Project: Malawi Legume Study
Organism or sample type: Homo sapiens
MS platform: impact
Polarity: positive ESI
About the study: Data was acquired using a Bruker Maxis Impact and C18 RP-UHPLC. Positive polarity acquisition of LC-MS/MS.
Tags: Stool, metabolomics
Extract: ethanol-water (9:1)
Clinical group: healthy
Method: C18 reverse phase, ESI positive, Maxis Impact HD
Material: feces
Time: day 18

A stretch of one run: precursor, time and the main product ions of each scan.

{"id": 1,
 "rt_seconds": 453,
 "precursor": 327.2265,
 "mzs": [86.1116,97.1083,113.1023,115.0857,135.1169,139.1193,157.1337,158.1643,210.1940,248.2505,266.2576,284.2742,311.2900,327.2273],
 "intensities": [40,42,48,53,40,96,53,65,47,103,95,42,43,1000]}

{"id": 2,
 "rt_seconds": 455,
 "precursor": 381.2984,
 "mzs": [157.0181,174.9936,189.0115,201.0018,216.9261,338.3384,339.1848,340.1862,341.1950,357.1938,358.1957,359.1901,379.2902,381.2964],
 "intensities": [120,240,448,123,171,240,345,117,189,622,168,198,117,1000]}

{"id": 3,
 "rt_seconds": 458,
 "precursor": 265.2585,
 "mzs": [81.0770,83.0910,95.0925,109.1041,111.1194,121.1074,135.1186,139.1191,139.1518,151.1523,167.1941,191.1802,246.0734,247.2444],
 "intensities": [632,647,586,308,586,797,842,248,444,406,293,346,241,1000]}

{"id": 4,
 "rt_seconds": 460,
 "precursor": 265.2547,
 "mzs": [81.0779,83.0924,95.0908,97.1078,107.0911,111.0846,121.1072,125.1387,145.0180,149.1366,150.1398,224.1016,247.2441,265.2560],
 "intensities": [84,128,79,75,84,79,145,81,53,89,47,49,249,1000]}

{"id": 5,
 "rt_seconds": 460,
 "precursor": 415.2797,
 "mzs": [95.0945,113.1378,133.0278,151.0530,151.0775,152.0819,184.0703,264.0991,327.2258,328.2226,342.3075,385.3451,413.2634,415.2780],
 "intensities": [40,33,205,57,131,37,72,41,561,91,65,46,40,1000]}

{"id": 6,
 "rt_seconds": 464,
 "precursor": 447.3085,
 "mzs": [129.0950,132.0140,135.0284,151.0825,187.0383,228.0029,264.8692,331.2241,365.2954,405.3548,407.2041,428.1289,429.1173],
 "intensities": [741,704,667,963,1000,889,926,704,889,630,593,963,704]}

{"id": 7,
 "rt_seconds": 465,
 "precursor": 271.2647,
 "mzs": [75.0537,85.1060,89.0653,97.0712,103.0760,117.0958,121.1059,135.1063,145.1256,148.0930,168.1539,173.1552,195.1874,271.2676],
 "intensities": [107,122,159,88,134,82,140,104,85,85,94,152,91,1000]}

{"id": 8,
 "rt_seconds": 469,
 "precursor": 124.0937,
 "mzs": [116.9770,124.0921],
 "intensities": [60,1000]}

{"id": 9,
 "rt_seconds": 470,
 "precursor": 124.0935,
 "mzs": [84.0490,107.0643,124.0913],
 "intensities": [48,46,1000]}

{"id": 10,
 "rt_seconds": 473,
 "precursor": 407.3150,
 "mzs": [80.9509,99.0803,109.1064,184.0744,191.1541,231.0657,264.2667,265.1357,265.2588,267.1914,275.2714,405.2889,405.7462,407.3111],
 "intensities": [71,116,82,340,82,95,116,112,105,71,78,156,109,1000]}

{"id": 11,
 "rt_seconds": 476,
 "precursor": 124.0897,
 "mzs": [83.0632,115.9597,124.0917],
 "intensities": [67,81,1000]}

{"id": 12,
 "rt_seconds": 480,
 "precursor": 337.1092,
 "mzs": [125.0253,169.8761,177.0002,177.1557,182.0795,200.8598,214.8686,254.0848,289.7964,293.2750,335.0905,335.2193,337.1049],
 "intensities": [53,80,80,57,64,60,53,117,74,77,87,64,1000]}

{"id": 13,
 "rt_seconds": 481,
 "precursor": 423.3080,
 "mzs": [86.1005,132.1033,178.0511,182.0342,184.9868,361.2128,377.2147,378.2266,397.2332,400.2346,408.4061,421.1985,421.2342,423.3102],
 "intensities": [30,36,32,35,52,36,98,40,38,36,32,48,138,1000]}

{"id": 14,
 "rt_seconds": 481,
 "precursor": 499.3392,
 "mzs": [83.0877,87.0524,90.9819,138.0735,140.0771,182.0734,239.1159,254.1651,283.0607,329.2432,429.1595,440.2435,497.3731,499.3395],
 "intensities": [38,35,58,43,61,50,37,41,38,108,43,41,52,1000]}

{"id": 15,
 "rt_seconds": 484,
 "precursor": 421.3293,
 "mzs": [81.0737,83.0874,116.9786,152.9967,184.8949,199.0070,217.1174,219.1355,281.2511,377.2133,395.2264,400.2292,419.2879,421.3287],
 "intensities": [76,89,61,53,65,68,63,67,91,57,68,80,61,1000]}

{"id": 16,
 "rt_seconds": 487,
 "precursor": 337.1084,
 "mzs": [84.0939,96.0952,127.0306,185.9895,243.0185,267.0534,267.2499,294.3091,298.1586,298.3101,299.3138,301.2563,317.2998,337.1044],
 "intensities": [41,43,45,34,36,45,40,34,40,207,57,40,53,1000]}

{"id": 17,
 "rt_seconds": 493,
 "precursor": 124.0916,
 "mzs": [84.0503,115.9696,116.9788,124.0909],
 "intensities": [19,58,34,1000]}

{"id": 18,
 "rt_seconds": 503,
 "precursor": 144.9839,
 "mzs": [116.9775,117.9833,118.9682,121.9697,122.9680,123.9668,128.1096,131.9644,144.9873],
 "intensities": [58,42,44,1000,69,109,76,197,530]}

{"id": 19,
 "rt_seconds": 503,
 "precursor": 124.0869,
 "mzs": [83.0655,85.0795,116.9766],
 "intensities": [1000,542,812]}

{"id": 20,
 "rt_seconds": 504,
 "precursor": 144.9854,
 "mzs": [85.0408,118.9660,121.9692,123.9678,131.9659,144.9855],
 "intensities": [67,67,1000,45,169,226]}

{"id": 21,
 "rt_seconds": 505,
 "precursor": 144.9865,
 "mzs": [121.9708,122.9684,131.9628,135.9982],
 "intensities": [1000,32,117,60]}

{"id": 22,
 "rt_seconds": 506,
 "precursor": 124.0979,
 "mzs": [83.0661],
 "intensities": [1000]}

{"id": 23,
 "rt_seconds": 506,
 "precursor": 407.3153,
 "mzs": [81.0749,90.9806,142.0178,145.0539,175.1258,184.0792,303.0219,322.9599,361.1635,376.4110,389.3263,405.1794,405.2812,407.3114],
 "intensities": [38,33,38,36,55,42,57,36,34,67,40,82,36,1000]}

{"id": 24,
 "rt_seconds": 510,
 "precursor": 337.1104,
 "mzs": [82.9493,83.0905,97.1044,142.1313,154.1649,199.0303,226.9478,243.0958,267.2638,313.8777,321.2245,322.3435,335.3026,337.1064],
 "intensities": [46,61,54,63,80,65,56,59,48,50,52,74,43,1000]}

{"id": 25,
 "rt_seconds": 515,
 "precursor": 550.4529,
 "mzs": [75.0906,135.0036,145.1049,155.9758,184.8934,188.9105,288.1943,296.3210,298.3425,467.8438,480.8489,547.4374,548.4309,550.4489],
 "intensities": [374,330,286,286,1000,297,297,308,417,495,440,341,319,912]}

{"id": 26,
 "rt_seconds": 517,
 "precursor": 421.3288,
 "mzs": [80.9531,82.9455,127.1547,149.0276,150.0283,162.9093,167.0393,203.1371,218.9196,283.9806,284.8175,372.7606,419.2710,421.3300],
 "intensities": [92,82,59,138,41,35,36,38,47,41,44,40,52,1000]}

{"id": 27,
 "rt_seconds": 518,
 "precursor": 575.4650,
 "mzs": [158.9509,163.9999,244.9491,266.2834,321.2319,337.2653,355.8168,357.2782,358.2830,421.3456,518.5017,573.3580,573.4878,575.4661],
 "intensities": [50,56,52,46,98,54,52,52,52,50,58,62,178,1000]}

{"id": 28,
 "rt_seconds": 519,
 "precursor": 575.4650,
 "mzs": [140.0732,233.1204,264.2622,293.2128,295.2268,321.2115,321.2415,336.9254,345.2777,357.2770,573.4880,573.5413,573.6331,575.4660],
 "intensities": [56,58,90,62,71,75,150,93,69,82,125,73,77,1000]}

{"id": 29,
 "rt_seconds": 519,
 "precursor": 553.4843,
 "mzs": [81.0758,83.0888,109.1096,121.1046,153.1304,157.1243,184.8946,245.2288,255.2295,263.2409,281.2481,550.4519,550.6275,551.6250],
 "intensities": [106,100,77,87,74,102,85,121,149,289,266,96,1000,472]}

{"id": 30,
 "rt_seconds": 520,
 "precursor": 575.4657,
 "mzs": [80.9529,95.0929,135.1172,293.2096,295.2246,321.2473,357.2788,504.4359,505.4238,506.7666,572.3745,573.4603,573.4918,575.4645],
 "intensities": [35,35,27,40,63,113,33,45,34,32,41,61,69,1000]}

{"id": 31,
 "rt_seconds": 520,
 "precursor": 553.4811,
 "mzs": [83.0910,97.1053,115.0795,123.1233,133.1052,184.8877,235.2043,263.2426,264.2487,281.2490,282.2581,342.7824,550.6314,551.6309],
 "intensities": [232,245,112,154,147,85,100,371,190,210,114,89,1000,397]}

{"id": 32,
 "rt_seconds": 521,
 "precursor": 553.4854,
 "mzs": [83.0909,97.1109,112.1265,216.9231,235.2087,263.2368,280.2991,284.8161,298.3491,517.4531,536.4822,550.4930,550.6265,551.6332],
 "intensities": [110,67,78,135,90,92,65,76,104,98,71,86,1000,471]}

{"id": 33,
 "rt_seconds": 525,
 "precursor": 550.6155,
 "mzs": [80.9507,97.1075,158.9700,184.8933,200.0063,216.9237,242.8458,285.8234,298.3424,321.2541,452.5327,473.3336,523.2739,547.4352],
 "intensities": [420,493,420,406,464,594,449,522,1000,565,507,435,464,652]}

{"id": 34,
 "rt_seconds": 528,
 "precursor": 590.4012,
 "mzs": [81.0365,175.1384,184.8891,236.2373,264.2700,265.2766,284.8308,354.7992,384.7557,576.5742,587.4384,587.5508,588.5511,590.4003],
 "intensities": [67,49,102,60,242,118,52,74,58,150,49,1000,259,284]}

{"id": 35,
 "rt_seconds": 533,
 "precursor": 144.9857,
 "mzs": [116.9762,119.9773,121.9683,123.9672,131.9257,131.9655,135.9723,144.9843],
 "intensities": [27,24,1000,78,40,205,26,240]}

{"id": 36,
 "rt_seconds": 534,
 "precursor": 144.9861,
 "mzs": [82.0691,85.0455,117.9773,121.9700,122.9701,123.9634,131.9650,144.9859],
 "intensities": [38,43,22,1000,34,39,167,221]}

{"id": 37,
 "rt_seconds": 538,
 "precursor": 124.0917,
 "mzs": [80.0544,83.0664,124.0908],
 "intensities": [11,9,1000]}

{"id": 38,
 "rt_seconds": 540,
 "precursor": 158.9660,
 "mzs": [90.9815],
 "intensities": [1000]}

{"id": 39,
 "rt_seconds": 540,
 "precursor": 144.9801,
 "mzs": [121.9370,121.9696,122.9734,123.9692,131.9676],
 "intensities": [35,1000,34,68,115]}

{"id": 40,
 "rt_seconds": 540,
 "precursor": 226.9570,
 "mzs": [90.9818,116.9720,117.9870,119.9762,142.0504,158.9630,163.9631,164.0453,175.1546,179.9796],
 "intensities": [1000,58,62,55,55,199,65,76,72,69]}

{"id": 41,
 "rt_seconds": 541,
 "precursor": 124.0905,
 "mzs": [83.0685,107.0625,109.1058,119.9631,124.0903],
 "intensities": [34,11,10,14,1000]}

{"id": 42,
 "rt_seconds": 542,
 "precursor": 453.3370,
 "mzs": [153.0144,164.9230,184.8887,187.0435,216.9376,218.9236,219.2075,265.2526,270.3190,284.8175,285.8067,302.8200,320.8614,438.4303],
 "intensities": [313,260,531,1000,427,396,344,510,437,292,281,323,313,375]}

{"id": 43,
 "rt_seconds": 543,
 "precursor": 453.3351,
 "mzs": [148.0532,151.1513,187.0397,188.0409,189.0445,190.8960,205.0455,218.9204,282.8318,367.0937,385.3094,436.4117,451.2758,453.3316],
 "intensities": [72,69,861,133,78,81,104,90,75,84,142,81,118,1000]}

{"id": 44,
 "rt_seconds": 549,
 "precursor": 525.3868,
 "mzs": [184.9017,190.8757,190.9025,208.9135,245.1558,252.8772,286.7698,325.2094,326.2139,388.8519,467.0906,522.5945,523.5883,525.3836],
 "intensities": [70,94,367,222,215,98,65,465,172,115,72,252,91,1000]}

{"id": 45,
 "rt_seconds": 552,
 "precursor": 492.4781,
 "mzs": [90.9823,95.0902,158.9648,187.0374,219.2187,224.2426,236.2380,237.2401,254.2479,264.2703,282.2781,454.3430,489.3146,492.4713],
 "intensities": [105,76,220,105,105,93,854,258,74,1000,196,76,110,694]}

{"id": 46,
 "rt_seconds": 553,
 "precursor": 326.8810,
 "mzs": [90.9812,116.9720,158.9668,187.1648,190.9014,190.9746,196.0223,208.9811,211.7598,220.8826,256.9628,258.8922,261.8969,263.1263],
 "intensities": [1000,50,602,40,102,61,39,39,33,45,43,45,46,32]}

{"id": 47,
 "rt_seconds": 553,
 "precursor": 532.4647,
 "mzs": [137.0611,158.9658,205.1593,226.9526,262.2474,264.2705,282.2751,300.8040,444.3989,467.1758,514.2068,530.2190,530.4296,532.4711],
 "intensities": [68,259,74,1000,105,77,71,85,100,68,83,100,157,450]}

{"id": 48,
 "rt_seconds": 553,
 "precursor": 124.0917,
 "mzs": [82.9488,83.0647,107.0613,115.9716,116.9743,124.0905],
 "intensities": [13,8,13,20,9,1000]}

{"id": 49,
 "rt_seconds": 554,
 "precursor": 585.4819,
 "mzs": [82.9522,143.0939,195.9626,226.9535,248.8613,264.2776,307.2598,356.9533,514.9835,570.9410,582.8718,583.3795,583.4292,585.4897],
 "intensities": [96,150,96,165,154,327,104,135,108,100,192,181,196,1000]}

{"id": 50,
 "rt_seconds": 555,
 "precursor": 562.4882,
 "mzs": [158.9688,184.8893,226.9516,264.2671,282.2821,326.8731,333.2762,559.3777,559.5132,560.3761,560.4818,560.5141,560.5968,562.4882],
 "intensities": [130,77,200,156,105,68,108,94,231,68,114,103,66,1000]}

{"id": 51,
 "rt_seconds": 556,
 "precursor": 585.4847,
 "mzs": [216.9221,275.0103,282.2631,287.9438,321.1402,365.2510,369.7959,452.9629,456.8582,559.0143,582.3693,582.8766,583.3525,585.4811],
 "intensities": [73,49,47,52,47,86,75,52,53,60,71,70,141,1000]}

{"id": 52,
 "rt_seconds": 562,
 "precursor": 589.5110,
 "mzs": [80.9577,140.1189,216.9218,265.2540,266.2607,285.2446,301.1475,305.2436,311.2957,586.4958,587.5018,587.5518,587.9860,589.5143],
 "intensities": [102,108,105,96,114,99,96,132,114,476,1000,686,186,946]}

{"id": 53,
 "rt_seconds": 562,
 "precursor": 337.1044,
 "mzs": [82.9533,90.9741,95.0897,133.9801,161.9893,190.9048,268.9913,308.8971,313.0589,337.1057],
 "intensities": [86,86,105,79,66,53,53,59,72,1000]}

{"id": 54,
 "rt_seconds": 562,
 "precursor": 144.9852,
 "mzs": [121.9696,122.9735,131.9671,144.9847],
 "intensities": [1000,23,141,279]}

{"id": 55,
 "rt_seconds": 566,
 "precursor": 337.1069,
 "mzs": [166.0610,179.0325,207.1037,266.1646,268.9954,269.8622,308.1141,334.9023,335.1771,335.2320,337.1039],
 "intensities": [41,38,38,26,35,36,38,27,48,24,1000]}

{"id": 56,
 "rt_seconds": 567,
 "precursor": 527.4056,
 "mzs": [90.9803,158.9711,190.9022,192.9062,226.9518,245.1521,251.2542,264.2744,268.2634,327.2255,328.2339,506.4962,507.5056,527.4044],
 "intensities": [76,111,158,54,96,337,63,116,71,398,120,109,105,1000]}

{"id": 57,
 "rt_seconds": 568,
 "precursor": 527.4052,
 "mzs": [83.0926,158.9742,224.2383,226.9523,245.1501,246.1548,250.2563,251.2518,299.1943,327.2265,328.2325,428.2469,506.4943,527.4015],
 "intensities": [33,68,39,156,254,33,73,34,51,530,142,32,34,1000]}

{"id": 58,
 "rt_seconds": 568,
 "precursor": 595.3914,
 "mzs": [245.1520,246.1520,247.2449,265.2481,311.2878,312.3073,327.2277,328.2319,527.4056,528.4075,529.4116,592.5314,593.5225,595.3953],
 "intensities": [176,87,56,68,61,46,504,96,1000,327,115,164,48,206]}

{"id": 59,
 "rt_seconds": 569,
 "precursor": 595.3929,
 "mzs": [125.1365,184.8912,245.1473,266.2626,311.2961,312.3013,327.2236,527.3344,527.4016,528.4058,592.4230,592.5270,593.5307,595.3876],
 "intensities": [92,89,225,86,90,401,343,81,1000,470,84,349,134,307]}

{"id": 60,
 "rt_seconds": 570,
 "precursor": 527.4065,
 "mzs": [90.9804,123.0434,144.9182,241.1126,245.1487,250.2515,270.0745,274.1870,300.3529,327.2274,328.2240,462.0319,525.3306,527.4056],
 "intensities": [36,26,27,27,145,27,31,28,34,562,57,27,29,1000]}

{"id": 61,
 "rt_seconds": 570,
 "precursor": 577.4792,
 "mzs": [125.1416,258.8888,263.2397,316.0420,349.2803,350.2757,452.3570,453.3802,574.3107,574.3839,575.4095,575.4764,575.4926,577.4824],
 "intensities": [29,28,29,28,54,49,36,30,30,46,103,59,65,1000]}

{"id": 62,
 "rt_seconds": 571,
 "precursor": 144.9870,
 "mzs": [121.9697,122.9716,131.9651,144.9849],
 "intensities": [1000,31,102,244]}

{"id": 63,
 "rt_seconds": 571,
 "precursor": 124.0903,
 "mzs": [107.0654,124.0904],
 "intensities": [8,1000]}

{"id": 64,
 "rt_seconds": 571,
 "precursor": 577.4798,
 "mzs": [87.0451,158.9653,170.0240,226.9546,262.2492,326.7741,349.2662,350.2766,408.9730,535.7906,562.5458,574.7105,575.4201,577.4825],
 "intensities": [90,158,93,110,104,87,279,273,104,99,113,130,473,1000]}

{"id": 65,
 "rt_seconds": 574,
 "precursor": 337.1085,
 "mzs": [97.1052,128.1095,135.1814,169.0386,172.0912,178.1269,189.0052,224.0852,256.0150,317.1444,335.1440,335.1905,335.2980,337.1037],
 "intensities": [27,37,30,29,37,30,27,46,59,35,34,37,59,1000]}

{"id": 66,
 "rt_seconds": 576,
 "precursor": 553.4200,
 "mzs": [82.9449,90.9807,273.1827,275.2002,298.3478,299.3535,325.2110,352.9237,414.9072,550.5619,550.6271,550.9556,551.6300,553.4200],
 "intensities": [44,71,191,44,91,51,298,54,42,44,1000,62,480,628]}

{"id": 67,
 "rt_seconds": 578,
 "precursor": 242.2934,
 "mzs": [85.1058,107.9672,154.1051,184.9781,185.8803,215.8901,216.1331,240.2311],
 "intensities": [1000,358,299,388,373,313,701,418]}

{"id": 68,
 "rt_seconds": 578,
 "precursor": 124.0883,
 "mzs": [82.0710,83.0639,121.9723,124.0905],
 "intensities": [8,14,5,1000]}

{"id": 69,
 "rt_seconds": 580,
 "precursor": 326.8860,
 "mzs": [90.9807,107.9754,158.9664,190.9051,199.7966,210.8885,251.9145,258.1394,259.1254,261.8990,262.9058,281.9138,325.1417,325.2650],
 "intensities": [1000,50,785,109,104,45,57,61,47,90,66,50,94,61]}

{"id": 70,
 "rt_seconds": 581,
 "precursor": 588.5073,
 "mzs": [90.9816,93.0755,149.0985,216.9239,226.9530,286.0732,331.2567,362.9551,386.2582,522.6863,565.9128,585.4827,586.4706,588.5019],
 "intensities": [117,114,107,149,253,153,107,125,110,117,110,420,167,1000]}

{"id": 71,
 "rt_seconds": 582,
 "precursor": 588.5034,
 "mzs": [90.9820,184.8919,226.9623,315.0096,331.2631,336.9236,543.3727,585.0822,585.2648,585.3581,585.4720,586.4697,586.5251,588.5029],
 "intensities": [67,167,175,51,191,102,55,59,55,51,151,81,59,1000]}

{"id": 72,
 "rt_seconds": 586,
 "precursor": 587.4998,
 "mzs": [158.9697,216.9250,226.9493,280.3020,299.3130,305.2516,331.2601,566.5478,567.5566,584.4838,584.5627,585.5020,585.5649,587.5036],
 "intensities": [80,75,66,54,82,75,160,207,115,129,198,103,198,1000]}

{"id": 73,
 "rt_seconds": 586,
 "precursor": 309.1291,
 "mzs": [90.9831,102.0734,124.0875,171.0907,172.0292,240.9630,244.8080,252.1244,270.0995,307.1967,307.3100],
 "intensities": [1000,365,423,539,865,731,385,327,500,442,461]}

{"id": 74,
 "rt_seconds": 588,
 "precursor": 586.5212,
 "mzs": [109.1065,137.1346,158.9708,175.1492,207.1388,283.2639,287.2396,305.2517,420.8825,454.4322,583.4673,584.4724,584.5532,586.5236],
 "intensities": [101,98,191,121,165,356,103,283,108,116,139,131,170,1000]}

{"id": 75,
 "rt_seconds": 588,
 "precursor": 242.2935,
 "mzs": [85.1071,107.9713,133.0842,158.9630,160.0688,177.0526,184.9717,195.9759,197.0651,202.1097],
 "intensities": [1000,416,308,416,308,385,308,246,277,431]}

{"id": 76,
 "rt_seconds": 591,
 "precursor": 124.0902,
 "mzs": [109.0719,121.9706,124.0900],
 "intensities": [10,9,1000]}

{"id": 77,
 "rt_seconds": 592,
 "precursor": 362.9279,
 "mzs": [90.9820,124.0787,158.9666,191.9045,226.9035,226.9532,228.9495,263.1313,295.0498,296.9426,301.2318,361.1552,361.2195,361.2570],
 "intensities": [678,43,716,74,40,1000,56,54,43,67,78,103,51,40]}

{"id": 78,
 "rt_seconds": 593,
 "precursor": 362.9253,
 "mzs": [90.9819,108.9898,158.9671,160.9763,190.0653,191.9148,226.9526,227.0266,227.9650,315.9865,319.0564,361.1544,361.2497,361.3666],
 "intensities": [910,48,885,55,46,86,1000,46,94,52,67,103,55,92]}

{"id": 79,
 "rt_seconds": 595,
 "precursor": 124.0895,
 "mzs": [107.0655,122.0981,124.0905],
 "intensities": [7,12,1000]}

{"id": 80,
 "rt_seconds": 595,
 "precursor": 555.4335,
 "mzs": [80.9522,200.9559,216.9207,226.9579,273.1765,285.9207,327.2286,328.2367,368.0500,384.2163,552.6499,553.3422,553.6301,555.4365],
 "intensities": [105,77,100,196,196,75,491,91,75,77,302,297,117,1000]}

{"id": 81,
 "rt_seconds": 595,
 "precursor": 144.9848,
 "mzs": [121.9699,123.9662,131.9660,144.9853],
 "intensities": [1000,55,152,249]}

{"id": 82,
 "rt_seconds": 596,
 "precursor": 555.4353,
 "mzs": [90.9809,133.0938,216.9263,273.1802,327.2263,328.2310,353.8034,514.8062,540.4842,551.6323,552.6339,553.3492,553.8497,555.4365],
 "intensities": [40,40,104,249,277,124,35,35,33,36,128,69,43,1000]}

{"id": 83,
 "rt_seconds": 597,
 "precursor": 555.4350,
 "mzs": [216.9129,273.1804,274.1891,299.1999,301.2171,327.2261,328.2335,352.8951,374.1758,552.5107,552.6255,553.3514,553.8523,555.4368],
 "intensities": [21,164,41,22,29,302,47,18,21,19,29,39,23,1000]}

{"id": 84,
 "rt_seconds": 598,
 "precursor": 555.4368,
 "mzs": [90.9790,218.9219,226.9535,273.1830,274.1865,299.2000,327.2276,328.2303,535.1175,535.5220,552.6388,553.3552,553.6378,555.4371],
 "intensities": [19,19,39,246,58,24,376,81,17,17,42,14,17,1000]}

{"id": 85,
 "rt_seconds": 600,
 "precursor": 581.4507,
 "mzs": [90.9772,281.2493,299.1953,300.2014,327.2299,328.2265,344.8774,465.3380,557.9310,578.5790,578.6596,579.3836,579.9175,581.4533],
 "intensities": [44,30,337,111,359,66,33,23,36,42,85,51,30,1000]}

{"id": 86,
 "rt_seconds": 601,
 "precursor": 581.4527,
 "mzs": [177.0263,183.9707,275.9349,299.1982,300.1997,327.2267,328.2295,496.9515,501.9849,514.8096,564.4001,578.6710,579.6497,581.4509],
 "intensities": [11,16,12,201,35,236,63,11,11,11,13,28,15,1000]}

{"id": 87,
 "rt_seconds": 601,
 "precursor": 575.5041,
 "mzs": [158.9640,192.0256,200.9307,337.0944,339.9141,347.2859,349.3752,436.4272,465.2327,532.9786,533.4625,572.4075,573.3651,575.5009],
 "intensities": [43,45,47,47,43,63,60,45,54,51,45,81,132,1000]}

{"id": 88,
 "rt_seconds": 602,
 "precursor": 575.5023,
 "mzs": [162.0303,167.1480,256.0017,298.3594,299.2068,372.8817,386.1970,438.1880,473.2940,504.2298,537.0258,573.2820,573.4382,575.5032],
 "intensities": [30,50,50,39,36,36,36,50,30,34,36,34,34,1000]}

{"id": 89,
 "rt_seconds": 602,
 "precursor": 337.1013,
 "mzs": [87.9793,90.9858,147.0040,195.0747,246.1964,293.1814,303.2332,335.1422],
 "intensities": [913,1000,957,696,913,696,826,783]}

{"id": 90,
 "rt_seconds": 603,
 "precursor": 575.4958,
 "mzs": [90.9821,283.2189,283.2789,298.3584,300.1415,333.2819,347.2943,371.1711,381.1057,463.1566,572.4703,573.4016,573.5726,575.5001],
 "intensities": [52,54,74,64,54,114,57,54,54,74,54,161,62,1000]}

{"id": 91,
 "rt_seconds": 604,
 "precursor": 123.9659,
 "mzs": [86.9755,107.0645,116.9746,123.9664],
 "intensities": [71,146,88,1000]}
